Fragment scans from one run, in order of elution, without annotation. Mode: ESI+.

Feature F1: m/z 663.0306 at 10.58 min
mz = [148.9682, 158.9458, 194.9913, 244.1277, 273.1565, 277.1396, 313.1589, 318.8258, 342.1706, 351.1790, 376.1833, 413.2083, 431.8806, 461.8111, 467.7599, 470.0622, 488.9920, 489.2734, 497.2686, 506.2719, 553.3601, 616.6913, 660.0796, 660.1136, 660.3564, 660.3895, 661.3688, 663.0361];
ab = [190, 179, 143, 143, 159, 161, 183, 145, 282, 170, 154, 150, 150, 174, 183, 168, 199, 143, 156, 168, 154, 230, 179, 150, 516, 163, 145, 999];

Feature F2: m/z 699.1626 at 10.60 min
mz = [124.0707, 175.1189, 264.1486, 380.7262, 401.8677, 435.2375, 438.7447, 449.9240, 477.9527, 479.2747, 496.7737, 504.2941, 517.9559, 525.9579, 576.3459, 583.3385, 612.3553, 666.9863, 670.1319, 675.0294, 686.4916, 693.5670, 696.0670, 696.4028, 696.7473, 697.0854, 697.4153, 699.1613];
ab = [157, 213, 189, 175, 159, 169, 179, 169, 159, 153, 191, 185, 163, 153, 167, 177, 219, 169, 189, 193, 155, 159, 185, 183, 762, 999, 500, 213];

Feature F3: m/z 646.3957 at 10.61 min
mz = [115.0682, 117.0803, 118.0887, 186.1045, 215.1251, 233.1595, 267.1466, 313.1693, 314.1822, 327.2096, 342.1888, 371.2191, 380.2111, 388.8994, 389.2178, 400.7298, 438.2433, 439.2556, 447.2587, 448.2663, 483.4922, 487.2749, 505.2874, 525.2996, 554.3342, 574.9103, 582.6049, 621.3488];
ab = [559, 495, 380, 415, 579, 390, 420, 999, 370, 549, 834, 390, 719, 380, 884, 400, 559, 400, 624, 465, 385, 544, 405, 365, 509, 370, 375, 405];

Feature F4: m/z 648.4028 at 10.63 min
mz = [108.0790, 117.0822, 157.0946, 186.1117, 233.1609, 380.2258, 389.2247, 409.2473, 409.3077, 415.9137, 429.2555, 438.2627, 447.2683, 467.2797, 467.7838, 496.3069, 507.2939, 516.3094, 525.3307, 583.3498, 583.8715, 607.1754, 621.3890, 645.6093, 645.7658, 646.5035, 648.4009];
ab = [58, 99, 108, 60, 55, 112, 182, 88, 57, 68, 105, 128, 71, 74, 85, 77, 71, 78, 69, 126, 86, 58, 98, 88, 59, 63, 999];

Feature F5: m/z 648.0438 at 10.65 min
mz = [117.0815, 120.9755, 177.0068, 186.1075, 215.1272, 289.9256, 351.2030, 371.2042, 380.2047, 389.2179, 397.2337, 409.2384, 410.2302, 447.2480, 458.2545, 468.2604, 507.2741, 554.3187, 605.3763, 612.8568, 624.7006, 641.8752, 642.3570, 643.4356, 645.5914, 648.0402];
ab = [88, 58, 56, 103, 61, 61, 67, 59, 125, 79, 66, 82, 67, 118, 99, 59, 70, 74, 61, 77, 74, 67, 57, 65, 56, 999];

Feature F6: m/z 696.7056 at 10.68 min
mz = [99.0651, 117.0387, 244.1385, 247.0668, 318.1599, 319.1570, 322.1577, 378.1797, 380.1947, 389.1995, 409.2095, 438.7256, 503.2388, 511.2524, 525.2786, 554.2757, 554.8046, 583.3046, 606.9590, 642.3884, 648.3317, 649.3392, 656.3229, 663.8353, 670.3430, 671.3714, 693.2966, 696.7056];
ab = [126, 126, 126, 155, 151, 128, 123, 121, 256, 143, 228, 126, 148, 145, 165, 165, 151, 130, 133, 145, 188, 128, 125, 143, 155, 135, 123, 999];

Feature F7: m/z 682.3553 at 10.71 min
mz = [117.0690, 157.0791, 241.1126, 313.1467, 343.1676, 371.1843, 380.1822, 389.1878, 437.2145, 466.2305, 482.7169, 487.2424, 490.0520, 492.9135, 493.2475, 496.2622, 496.7495, 517.9264, 522.2374, 525.2738, 583.3055, 612.3035, 613.3188, 642.3341, 653.9615, 679.3372, 680.5360, 682.3531];
ab = [145, 95, 97, 98, 141, 117, 268, 157, 94, 106, 98, 104, 97, 111, 136, 142, 114, 132, 107, 118, 101, 124, 136, 132, 95, 145, 151, 999];

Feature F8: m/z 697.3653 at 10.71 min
mz = [117.0690, 175.1080, 186.0949, 205.1060, 273.1434, 305.8245, 351.8335, 352.1729, 364.6815, 368.8079, 391.7844, 396.8724, 400.2018, 409.1898, 415.8955, 440.5375, 467.7314, 496.2527, 502.2499, 554.7814, 583.3096, 592.2787, 632.8111, 641.2979, 663.0946, 669.9122, 682.3687, 697.3562];
ab = [161, 226, 168, 177, 197, 163, 157, 177, 175, 177, 179, 175, 163, 246, 166, 159, 163, 246, 170, 155, 173, 159, 175, 173, 173, 177, 170, 999];

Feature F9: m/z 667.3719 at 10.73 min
mz = [168.0941, 175.1104, 197.0975, 247.7918, 248.1934, 271.1212, 287.1236, 342.1721, 380.6977, 397.2171, 400.2218, 409.2154, 415.8853, 438.2415, 445.2227, 447.2379, 448.2320, 458.9043, 468.2859, 488.2661, 495.7692, 497.8161, 507.9348, 526.2773, 554.3028, 554.5321, 583.8282, 667.3706];
ab = [120, 113, 138, 138, 120, 109, 118, 138, 115, 113, 118, 181, 233, 111, 126, 159, 115, 130, 166, 151, 113, 124, 124, 157, 139, 118, 124, 999];

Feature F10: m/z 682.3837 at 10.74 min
mz = [89.0555, 140.0519, 146.0754, 153.0949, 175.1114, 186.1016, 197.0937, 248.1375, 322.1710, 331.1670, 351.6835, 371.1972, 377.2068, 380.2867, 400.2138, 429.2340, 431.2239, 433.2219, 460.7458, 467.2515, 493.2770, 522.5173, 532.9470, 554.8240, 670.3713, 680.3890, 680.7577, 682.3812];
ab = [177, 262, 200, 207, 239, 290, 246, 216, 221, 182, 244, 253, 322, 203, 223, 276, 246, 186, 260, 474, 179, 184, 193, 200, 272, 179, 444, 999];

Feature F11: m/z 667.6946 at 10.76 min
mz = [80.0438, 102.0533, 108.0695, 116.9874, 117.0720, 157.1057, 228.7752, 290.9700, 313.1516, 332.8346, 389.1905, 409.2152, 438.7327, 445.2226, 453.4983, 473.7418, 496.7638, 505.2708, 506.9254, 522.6061, 554.2924, 568.7845, 583.7917, 586.9562, 621.3367, 634.5893, 651.5918, 667.6923];
ab = [80, 81, 78, 68, 71, 80, 79, 75, 71, 69, 142, 100, 79, 71, 71, 88, 71, 86, 72, 69, 125, 73, 71, 86, 74, 74, 80, 999];

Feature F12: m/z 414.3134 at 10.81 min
mz = [111.0628, 130.0722, 151.0524, 217.0900, 226.0280, 228.0047, 233.1449, 235.0701, 242.2527, 244.1467, 249.0694, 259.9939, 278.2161, 279.0888, 287.1795, 288.1066, 299.1567, 301.1291, 313.1577, 325.1588, 327.1770, 329.1509, 343.0124, 343.1716, 369.1952, 395.2315, 396.2540, 414.3134];
ab = [95, 55, 48, 52, 44, 50, 44, 55, 48, 66, 45, 54, 44, 69, 44, 49, 50, 47, 45, 44, 55, 51, 50, 44, 48, 52, 54, 999];

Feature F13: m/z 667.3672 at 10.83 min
mz = [102.0546, 117.0739, 143.0518, 197.0958, 226.9238, 233.1472, 273.1663, 389.2022, 409.2104, 415.8816, 438.2346, 438.7361, 447.2345, 467.7507, 469.2421, 474.2368, 496.2588, 505.2683, 554.2982, 554.7941, 590.4508, 599.2647, 611.3295, 621.3391, 641.8469, 667.3651];
ab = [57, 74, 55, 75, 75, 123, 56, 58, 87, 64, 53, 69, 69, 68, 62, 56, 94, 63, 143, 52, 57, 53, 54, 68, 65, 999];

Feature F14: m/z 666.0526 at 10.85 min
mz = [102.0546, 124.0622, 157.0865, 158.9405, 162.9755, 233.1426, 244.1418, 339.6806, 380.2011, 385.8624, 409.2108, 447.2378, 467.2458, 467.7575, 503.2710, 526.2781, 575.8440, 582.3256, 583.3141, 621.3405, 659.8767, 663.3378, 663.7581, 663.8590, 664.3450];
ab = [391, 525, 280, 280, 529, 577, 300, 276, 344, 320, 280, 419, 999, 312, 498, 288, 324, 292, 284, 292, 308, 426, 288, 426, 316];

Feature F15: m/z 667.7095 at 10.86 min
mz = [102.0555, 117.0750, 124.0686, 146.0740, 175.0907, 224.1286, 233.1423, 273.1433, 286.8306, 295.1618, 380.2058, 389.2044, 409.2185, 467.2514, 496.2717, 505.2758, 511.2643, 554.3029, 584.3339, 602.6614, 603.3318, 612.3465, 621.3459, 641.3608, 646.1824, 661.7986, 662.8012, 667.7061];
ab = [39, 92, 59, 35, 45, 41, 56, 39, 38, 42, 42, 79, 60, 37, 53, 63, 39, 77, 37, 42, 42, 35, 43, 72, 40, 39, 37, 999];

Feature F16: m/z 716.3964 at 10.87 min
mz = [103.0588, 144.0581, 157.0828, 184.1021, 187.1027, 194.9808, 199.0726, 204.2325, 273.1620, 319.1750, 335.1085, 375.1754, 380.2025, 409.2155, 409.7252, 460.2423, 467.2520, 496.2677, 551.6407, 569.3134, 583.3107, 612.8231, 641.8492, 663.8508, 699.3878, 707.1608, 713.1589, 716.4024];
ab = [118, 109, 112, 102, 103, 336, 94, 111, 107, 98, 102, 106, 193, 99, 123, 118, 103, 145, 107, 98, 137, 155, 102, 150, 167, 98, 126, 999];

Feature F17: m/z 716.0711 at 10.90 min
mz = [92.8629, 124.0722, 153.0838, 191.1116, 194.9832, 331.1719, 380.6891, 402.7183, 409.2195, 415.2361, 416.2241, 437.7279, 482.2564, 516.2924, 525.2784, 548.2491, 554.3162, 559.0159, 584.3421, 651.8545, 654.4810, 667.7013, 691.2054, 693.0410, 704.3747, 713.3792, 713.4166, 716.0729];
ab = [301, 142, 142, 156, 516, 200, 152, 152, 156, 156, 158, 259, 184, 186, 229, 158, 186, 146, 190, 162, 170, 184, 156, 148, 156, 196, 241, 999];

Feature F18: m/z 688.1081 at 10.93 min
mz = [227.7778, 233.1339, 247.7889, 288.1410, 290.9110, 295.1473, 357.1483, 379.1794, 389.1869, 395.1875, 450.7003, 468.2456, 469.5597, 529.2651, 545.2783, 554.7946, 595.0338, 612.8223, 621.3149, 642.3213, 672.1304, 677.6558, 679.3608, 685.5839, 686.0152, 686.3541, 686.6060, 688.1089];
ab = [298, 279, 287, 309, 257, 268, 283, 265, 313, 265, 298, 302, 250, 257, 350, 276, 265, 380, 265, 388, 313, 265, 347, 328, 816, 999, 447, 943];

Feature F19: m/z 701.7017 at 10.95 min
mz = [99.0654, 108.0695, 117.0736, 149.0647, 212.7569, 278.8893, 331.8136, 380.1859, 388.1767, 409.2002, 415.8708, 417.6985, 438.2331, 454.9002, 467.2370, 508.6176, 517.7587, 527.0313, 556.7679, 577.2920, 632.8906, 683.3604, 687.1432, 698.8608, 698.9526, 699.3586, 700.1789, 701.6969];
ab = [127, 122, 156, 117, 107, 163, 133, 190, 122, 107, 117, 124, 114, 163, 112, 114, 114, 117, 122, 111, 116, 117, 130, 233, 127, 172, 138, 999];

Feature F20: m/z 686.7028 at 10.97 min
mz = [87.0343, 88.0378, 108.0734, 146.0746, 194.0988, 331.1624, 371.1848, 387.8546, 389.1937, 409.7091, 416.2129, 455.2560, 467.7528, 495.7621, 497.2016, 505.2790, 512.9286, 525.2717, 583.3123, 633.4971, 641.3361, 641.8417, 661.3726, 666.6298, 679.3500, 686.7014];
ab = [83, 98, 89, 89, 99, 126, 89, 84, 96, 83, 87, 92, 129, 87, 82, 85, 85, 115, 84, 84, 122, 121, 93, 86, 118, 999];

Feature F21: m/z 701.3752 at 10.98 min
mz = [115.0606, 146.0707, 162.9732, 337.0650, 351.1835, 351.2170, 408.9446, 447.2248, 467.7419, 471.2220, 484.5928, 490.2520, 519.2797, 525.7772, 545.3038, 549.2285, 583.3105, 621.3367, 667.0969, 679.3591, 685.3797, 689.1108, 698.3851, 699.1342, 699.3786, 699.6263, 699.8747, 701.3773];
ab = [92, 101, 83, 83, 91, 91, 92, 130, 131, 115, 109, 106, 83, 92, 86, 87, 224, 101, 85, 159, 93, 95, 87, 91, 83, 135, 96, 999];

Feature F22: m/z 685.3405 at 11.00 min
mz = [108.0677, 175.1045, 186.0993, 351.6733, 372.2020, 380.1992, 429.2346, 435.2394, 438.2181, 438.2464, 447.2371, 448.2331, 467.2403, 489.2268, 496.7602, 525.2664, 526.2903, 563.3002, 612.8282, 612.8412, 621.3517, 633.2899, 641.8405, 654.6366, 667.0999, 679.3627, 683.2854, 685.3403];
ab = [70, 93, 129, 65, 58, 59, 58, 60, 153, 60, 81, 58, 137, 73, 90, 121, 96, 77, 84, 58, 66, 70, 106, 63, 63, 86, 58, 999];

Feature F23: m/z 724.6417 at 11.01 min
mz = [85.0957, 87.0338, 168.0895, 215.1108, 253.1287, 273.1361, 390.2128, 409.2061, 416.2040, 421.2089, 438.2255, 445.2212, 481.2532, 484.2362, 496.2603, 526.0031, 526.2931, 527.6136, 533.7818, 583.3217, 583.8432, 685.3431, 686.3450, 689.6046, 699.8722, 701.7239, 720.7250, 724.6406];
ab = [105, 92, 105, 153, 90, 94, 89, 94, 94, 89, 139, 200, 153, 94, 152, 98, 89, 93, 150, 135, 94, 999, 466, 101, 89, 146, 95, 322];

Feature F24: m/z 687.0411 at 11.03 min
mz = [165.0668, 380.1955, 385.6873, 389.1988, 390.1936, 409.2256, 438.7276, 445.8748, 448.2452, 467.2398, 496.7621, 505.2639, 514.2668, 554.8009, 556.6168, 569.2942, 583.8125, 612.3333, 669.8400, 670.3568, 680.3746, 680.5940, 685.3395, 687.0419];
ab = [36, 41, 37, 50, 37, 47, 45, 33, 43, 70, 53, 35, 35, 41, 34, 43, 34, 46, 46, 64, 35, 39, 214, 999];

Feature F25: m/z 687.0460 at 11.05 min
mz = [157.1060, 389.2057, 409.2168, 409.7317, 438.2333, 438.7253, 447.2371, 458.7417, 467.2434, 487.4295, 496.2597, 496.7719, 505.2623, 519.2949, 519.7662, 583.3107, 583.8140, 584.3069, 585.3212, 603.4359, 676.8282, 685.3502, 687.0488];
ab = [36, 72, 50, 37, 45, 35, 84, 50, 49, 35, 58, 42, 70, 37, 43, 44, 43, 39, 38, 39, 35, 77, 999];

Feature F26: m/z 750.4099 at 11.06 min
mz = [87.0345, 101.0468, 102.0524, 157.0811, 186.1010, 243.0836, 314.1346, 343.1716, 359.6645, 380.1877, 415.7955, 415.8928, 493.2794, 507.2842, 512.6125, 532.6337, 533.2779, 553.2862, 632.8195, 641.3589, 681.3504, 686.7000, 701.3917, 705.7916, 747.6817, 748.8098, 748.8997, 750.4133];
ab = [140, 180, 176, 142, 145, 171, 151, 149, 151, 158, 145, 187, 296, 167, 178, 158, 207, 154, 147, 225, 142, 145, 236, 165, 149, 145, 145, 999];

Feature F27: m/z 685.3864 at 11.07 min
mz = [117.0800, 175.1060, 186.1042, 206.1134, 233.1434, 342.1768, 345.1588, 350.1659, 380.1909, 389.2019, 409.2162, 410.2113, 430.8950, 438.7271, 453.2321, 473.9080, 496.7689, 512.9276, 525.2766, 540.6968, 563.3072, 612.3367, 618.3468, 621.3411, 641.8441, 671.3616, 683.3480];
ab = [696, 575, 769, 557, 611, 611, 478, 496, 787, 999, 545, 666, 515, 648, 618, 854, 496, 575, 866, 478, 478, 623, 478, 521, 744, 508, 648];

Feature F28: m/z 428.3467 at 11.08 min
mz = [148.0970, 158.9487, 184.9643, 194.0626, 201.0783, 207.0985, 221.9982, 255.0337, 259.0741, 261.2769, 273.0641, 293.1865, 309.2762, 311.1879, 315.1628, 316.1766, 326.1925, 349.1819, 352.3464, 354.0948, 357.0786, 361.1394, 371.9359, 387.1977, 408.4311, 412.3211, 419.7774, 428.3463];
ab = [38, 63, 38, 42, 46, 46, 39, 43, 38, 39, 40, 39, 47, 45, 49, 44, 38, 43, 40, 42, 40, 40, 39, 40, 43, 45, 43, 999];

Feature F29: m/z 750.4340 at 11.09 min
mz = [117.0845, 118.0849, 148.9692, 183.1144, 186.1096, 380.2472, 409.2274, 438.2526, 460.2466, 484.5823, 551.3218, 572.5682, 574.8345, 583.3430, 612.3492, 612.8425, 634.3392, 679.3916, 705.4083, 706.7582, 713.8892, 715.2282, 719.3790, 733.3905, 735.9411, 746.9321, 747.6658, 750.4385];
ab = [103, 103, 106, 111, 101, 113, 151, 143, 110, 104, 106, 117, 103, 159, 187, 110, 104, 104, 104, 117, 107, 101, 106, 107, 110, 158, 123, 999];

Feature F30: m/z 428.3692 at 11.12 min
mz = [81.0685, 90.9746, 90.9897, 119.0415, 133.0932, 202.9854, 207.0013, 219.0290, 229.8778, 233.0655, 243.1228, 245.0172, 259.0436, 261.0921, 270.1340, 293.2153, 295.0129, 295.0676, 311.2742, 314.3199, 321.1586, 355.1739, 359.8496, 363.0318, 365.1103, 382.3255, 408.2368, 428.3680];
ab = [93, 105, 73, 117, 73, 83, 91, 66, 97, 81, 85, 78, 76, 68, 77, 87, 85, 81, 98, 76, 68, 97, 68, 70, 87, 67, 94, 999];

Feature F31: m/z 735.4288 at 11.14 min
mz = [117.0765, 197.0966, 215.0791, 358.1782, 409.7483, 415.8956, 431.2196, 447.2445, 479.2740, 501.2756, 511.2781, 518.2866, 525.7974, 568.3362, 612.3476, 613.3398, 664.8812, 671.3861, 674.1394, 687.1296, 687.4084, 692.1260, 702.6669, 703.6526, 710.3918, 717.1471, 733.6591, 735.4258];
ab = [92, 83, 83, 87, 85, 94, 152, 121, 90, 124, 85, 85, 85, 133, 160, 156, 105, 85, 83, 92, 159, 88, 86, 92, 92, 88, 86, 999];

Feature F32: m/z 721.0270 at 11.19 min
mz = [99.0667, 190.0900, 194.9700, 197.0757, 215.1002, 310.9226, 313.1523, 351.1700, 380.1769, 415.8758, 433.1976, 436.2220, 467.2256, 473.8860, 517.0496, 517.2411, 533.2391, 539.2251, 540.5414, 591.7766, 613.8122, 641.8294, 670.3362, 670.8538, 689.8577, 718.9350, 719.1802, 721.0261];
ab = [93, 93, 199, 107, 92, 87, 133, 116, 90, 90, 92, 105, 106, 87, 87, 106, 98, 96, 113, 87, 101, 99, 92, 90, 89, 196, 92, 999];

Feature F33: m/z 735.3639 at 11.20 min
mz = [109.0562, 116.0593, 157.0797, 176.1035, 305.8229, 322.1719, 352.1395, 438.2004, 454.2183, 468.2351, 482.2374, 489.2159, 490.2145, 514.7549, 526.2690, 527.5785, 531.7368, 655.8000, 686.6496, 687.3228, 687.6533, 692.3242, 692.8368, 699.3503, 733.1550, 733.6090, 733.6772, 735.3569];
ab = [250, 196, 229, 199, 235, 208, 217, 489, 199, 238, 226, 211, 247, 202, 226, 217, 205, 214, 244, 287, 235, 202, 214, 278, 220, 220, 235, 999];

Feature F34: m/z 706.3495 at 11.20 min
mz = [117.0686, 157.0772, 237.0887, 273.1354, 293.8968, 329.1258, 333.1529, 351.6597, 377.1728, 389.1814, 401.8355, 409.8513, 417.1860, 438.2018, 454.8997, 466.1934, 525.2559, 554.2664, 612.2981, 641.3223, 666.8514, 674.5526, 687.0290, 688.5635, 699.8589, 703.8451, 704.5640, 706.3494];
ab = [214, 140, 129, 134, 136, 216, 167, 234, 136, 173, 133, 131, 180, 394, 158, 131, 187, 280, 134, 142, 156, 160, 143, 133, 180, 234, 169, 999];

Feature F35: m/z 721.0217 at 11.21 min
mz = [175.1037, 194.9678, 209.0872, 250.9540, 273.1260, 352.1448, 371.1593, 377.1730, 380.1664, 409.1859, 415.8615, 426.0556, 435.2044, 436.2032, 438.7038, 451.5353, 467.7169, 496.7337, 513.2349, 521.9037, 526.2631, 584.2950, 591.2792, 619.0814, 662.3096, 718.3204, 718.9506, 721.0256];
ab = [153, 120, 96, 96, 100, 111, 148, 99, 99, 139, 97, 100, 95, 108, 200, 109, 92, 105, 99, 119, 166, 92, 128, 97, 120, 111, 228, 999];

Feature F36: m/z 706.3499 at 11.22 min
mz = [87.0627, 108.0685, 117.0671, 230.0948, 342.1500, 357.8231, 371.1665, 373.1629, 380.1746, 389.1750, 396.1875, 409.6829, 438.2012, 438.7015, 445.1967, 467.2269, 473.8830, 487.2370, 504.5717, 512.5866, 524.2495, 525.2631, 539.7547, 583.2841, 670.3301, 699.3288, 703.3367, 706.3447];
ab = [67, 63, 77, 60, 93, 67, 93, 77, 58, 68, 66, 82, 88, 86, 61, 106, 61, 65, 59, 62, 78, 70, 61, 108, 67, 139, 93, 999];

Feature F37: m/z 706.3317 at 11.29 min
mz = [117.0668, 157.0667, 186.0835, 247.7727, 380.1693, 380.6581, 389.1675, 409.1733, 429.1931, 438.1963, 447.1993, 467.2026, 496.2250, 525.2452, 525.7420, 554.2456, 622.2805, 641.3006, 642.8002, 679.3050, 702.3193, 702.5986, 703.1163, 703.3180, 703.5557, 703.8230, 704.1379, 706.3303];
ab = [63, 87, 43, 40, 41, 39, 49, 52, 35, 55, 53, 55, 32, 50, 32, 38, 36, 30, 30, 49, 33, 39, 38, 45, 44, 56, 32, 999];

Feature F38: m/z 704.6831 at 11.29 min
mz = [117.0646, 146.0600, 157.0749, 165.0589, 175.0948, 273.1380, 288.7318, 371.1653, 379.1517, 389.1721, 409.1839, 409.6808, 429.1848, 447.1964, 467.2109, 508.2444, 554.2546, 563.2524, 612.2816, 621.3228, 662.2948, 689.0397, 699.3281, 701.1115, 701.5029, 702.3262, 702.5712, 703.0805];
ab = [524, 486, 464, 464, 568, 606, 464, 453, 491, 999, 693, 671, 562, 540, 579, 464, 693, 595, 497, 497, 453, 710, 639, 579, 655, 671, 442, 841];

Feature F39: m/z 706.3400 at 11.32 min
mz = [117.0659, 157.0684, 166.0971, 175.0970, 322.0781, 351.1463, 357.8319, 371.1677, 389.1758, 410.1778, 438.1994, 446.1859, 447.2060, 467.7121, 496.2257, 505.2324, 526.2484, 554.2633, 596.3000, 603.2834, 648.0560, 662.5372, 670.3195, 702.8453, 703.3319, 703.5812, 703.8715, 706.3422];
ab = [39, 51, 34, 39, 33, 47, 45, 41, 36, 33, 46, 48, 42, 47, 41, 45, 39, 36, 34, 37, 34, 35, 57, 36, 57, 40, 38, 999];

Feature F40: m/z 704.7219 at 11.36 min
mz = [90.9640, 117.0715, 273.1414, 322.1482, 351.1621, 380.1763, 389.1968, 409.2041, 409.7025, 435.2193, 438.2196, 467.2301, 467.7245, 478.2423, 525.2792, 545.2704, 553.7697, 554.2937, 563.2906, 583.2980, 622.3164, 692.3335, 699.3667, 701.3503, 702.3690, 702.6255, 702.8727, 703.1119];
ab = [514, 466, 529, 441, 601, 534, 616, 558, 461, 727, 999, 509, 529, 437, 640, 577, 504, 514, 713, 451, 437, 427, 422, 650, 572, 984, 582, 601];

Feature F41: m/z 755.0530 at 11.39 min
mz = [99.0624, 140.0455, 157.0748, 229.1202, 233.1425, 248.1201, 255.1213, 322.1486, 380.1728, 386.1817, 402.1839, 420.4977, 438.7236, 453.2095, 467.4879, 508.2446, 512.7402, 519.2648, 553.2965, 554.2867, 582.7803, 701.3500, 706.3270, 722.3350, 739.6290, 750.2571, 753.3692, 755.0533];
ab = [123, 135, 125, 125, 148, 136, 133, 162, 196, 140, 135, 123, 123, 190, 133, 142, 186, 129, 129, 148, 133, 135, 142, 127, 125, 174, 131, 999];

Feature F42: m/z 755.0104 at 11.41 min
mz = [108.0601, 166.0594, 174.9798, 186.0942, 233.1202, 247.7712, 362.8408, 369.9020, 373.1452, 402.1691, 424.6743, 426.1789, 458.7099, 475.2030, 512.5447, 589.7740, 685.8262, 692.3066, 703.3278, 705.5319, 705.9910, 706.0611, 706.3243, 706.6510, 711.0929, 729.3306, 753.3499, 755.0068];
ab = [167, 131, 157, 175, 149, 141, 123, 125, 141, 125, 125, 137, 137, 135, 129, 121, 127, 125, 151, 129, 385, 133, 125, 133, 173, 129, 131, 999];

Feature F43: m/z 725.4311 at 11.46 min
mz = [99.0734, 166.0727, 234.1238, 261.1441, 322.1743, 342.2002, 369.1961, 409.7415, 410.2332, 445.2261, 467.2958, 468.2699, 479.7081, 496.2826, 496.7851, 525.2988, 526.2934, 554.8170, 633.3565, 680.4044, 701.2190, 701.4033, 706.0890, 709.6030, 721.1030, 722.0214, 722.6946, 725.4358];
ab = [142, 134, 151, 187, 134, 159, 138, 208, 222, 151, 140, 208, 153, 142, 145, 134, 165, 224, 138, 145, 181, 163, 201, 163, 171, 153, 138, 999];

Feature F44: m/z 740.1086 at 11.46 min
mz = [79.0487, 108.0822, 166.1223, 186.0945, 186.1124, 198.9576, 233.1515, 267.1548, 319.9197, 344.2072, 351.1868, 352.1943, 391.8864, 402.7269, 428.2469, 431.7516, 439.2342, 455.2637, 474.9438, 506.3074, 527.6578, 547.8242, 554.3315, 655.3969, 664.3636, 692.0897, 738.2318, 740.1135];
ab = [156, 161, 216, 175, 163, 175, 228, 175, 199, 154, 166, 209, 185, 163, 202, 197, 207, 187, 168, 168, 183, 327, 154, 158, 154, 166, 158, 999];

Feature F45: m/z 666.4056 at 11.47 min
mz = [293.1449, 302.6899, 316.1725, 372.2112, 378.0797, 380.2163, 381.2248, 395.0566, 409.2425, 409.7343, 429.7621, 438.2514, 439.2467, 447.2561, 475.0391, 496.2839, 515.2882, 525.6187, 531.9711, 557.1925, 641.3961, 653.7288, 654.5626, 663.0066, 663.2113, 663.4010, 663.9999, 666.4082];
ab = [470, 470, 490, 490, 497, 589, 476, 536, 721, 536, 450, 463, 483, 582, 444, 827, 470, 510, 450, 616, 510, 450, 523, 470, 463, 510, 457, 999];

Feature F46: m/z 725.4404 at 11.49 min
mz = [111.9248, 219.7695, 315.1593, 355.2126, 371.9901, 380.7199, 397.8990, 409.2331, 410.7279, 423.0962, 429.2497, 438.2538, 467.2773, 487.9814, 497.2997, 544.0765, 558.0850, 582.8196, 612.4069, 621.3793, 706.7488, 714.5104, 722.4282, 725.4396];
ab = [134, 158, 141, 134, 132, 136, 141, 232, 156, 143, 198, 202, 200, 134, 138, 130, 151, 151, 196, 128, 145, 134, 130, 999];

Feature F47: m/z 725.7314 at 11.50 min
mz = [117.0727, 186.1005, 244.1491, 371.1877, 380.7011, 389.1971, 409.2149, 409.8934, 410.2026, 455.5569, 467.2428, 467.7401, 496.2680, 496.7699, 505.2580, 525.2645, 583.8968, 621.3322, 637.6119, 641.3217, 679.3750, 689.8808, 690.6258, 706.3986, 723.8730, 723.9074, 724.1497, 725.7332];
ab = [107, 62, 64, 96, 68, 60, 126, 60, 60, 68, 78, 133, 118, 80, 78, 60, 83, 64, 67, 59, 67, 72, 75, 95, 59, 93, 85, 999];

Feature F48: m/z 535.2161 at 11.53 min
mz = [90.9603, 140.0168, 155.0041, 164.8875, 192.0711, 198.9553, 218.9418, 233.0382, 258.2136, 263.9950, 284.9753, 304.7592, 305.0438, 307.0816, 316.0422, 325.1424, 343.1557, 379.9453, 399.2033, 401.1158, 436.9259, 475.1893, 489.1736, 529.6822, 532.2380, 532.2814, 533.1601, 535.2162];
ab = [103, 64, 98, 72, 82, 77, 60, 69, 73, 89, 60, 84, 63, 75, 73, 59, 129, 77, 64, 64, 95, 85, 64, 66, 76, 104, 71, 999];

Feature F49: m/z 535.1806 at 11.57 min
mz = [129.9606, 158.9224, 188.9599, 201.1112, 220.9335, 248.0289, 270.2096, 273.2337, 287.0793, 315.0379, 322.9508, 335.0882, 341.6709, 343.1200, 344.9412, 353.1404, 353.1740, 354.1574, 362.1088, 397.1280, 441.6853, 463.2807, 465.0235, 483.8513, 487.1491, 487.2412, 533.1401, 535.1771];
ab = [125, 94, 120, 85, 118, 112, 120, 116, 96, 109, 114, 118, 109, 94, 88, 90, 107, 90, 98, 138, 122, 122, 87, 96, 92, 111, 87, 999];

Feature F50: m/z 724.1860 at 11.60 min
mz = [157.1347, 186.1261, 233.1824, 331.2169, 342.0999, 380.2533, 380.7638, 389.2505, 397.2817, 409.2810, 429.3054, 438.2922, 438.7928, 445.2827, 516.3674, 524.3485, 525.3700, 545.3765, 554.3692, 583.3947, 603.4224, 621.4241, 622.4120, 641.9397, 679.4757, 680.4883, 721.9916, 722.2645];
ab = [414, 741, 697, 404, 448, 590, 536, 945, 434, 556, 419, 853, 999, 585, 443, 487, 448, 546, 575, 463, 448, 463, 439, 404, 955, 570, 463, 580];

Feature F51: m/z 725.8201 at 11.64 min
mz = [117.0892, 157.1194, 197.1114, 313.1911, 331.1912, 380.2380, 380.7448, 389.2479, 438.2868, 438.7845, 446.2688, 467.2986, 467.8096, 473.9741, 496.3217, 525.3414, 525.8410, 554.3626, 554.8615, 555.3434, 563.3735, 612.4020, 663.2283, 670.4385, 680.4588, 723.9893, 724.2377, 725.8181];
ab = [27, 60, 28, 44, 30, 47, 30, 25, 26, 28, 28, 33, 27, 26, 48, 29, 27, 33, 27, 28, 26, 26, 25, 27, 28, 25, 30, 999];

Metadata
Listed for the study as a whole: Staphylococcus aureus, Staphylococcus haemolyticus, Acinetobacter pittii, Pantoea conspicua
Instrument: maXis
Preparation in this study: 50% MeOH extraction of bacterial isolates; C18 reversed-phase UHPLC, Bruker maXis Impact QTOF, positive mode LC-MS/MS, 5 uL injection.
Method: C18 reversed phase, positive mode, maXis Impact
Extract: 50% methanol
Material: bacterial isolate extract
Title: Metabolome vs Metagenome Project
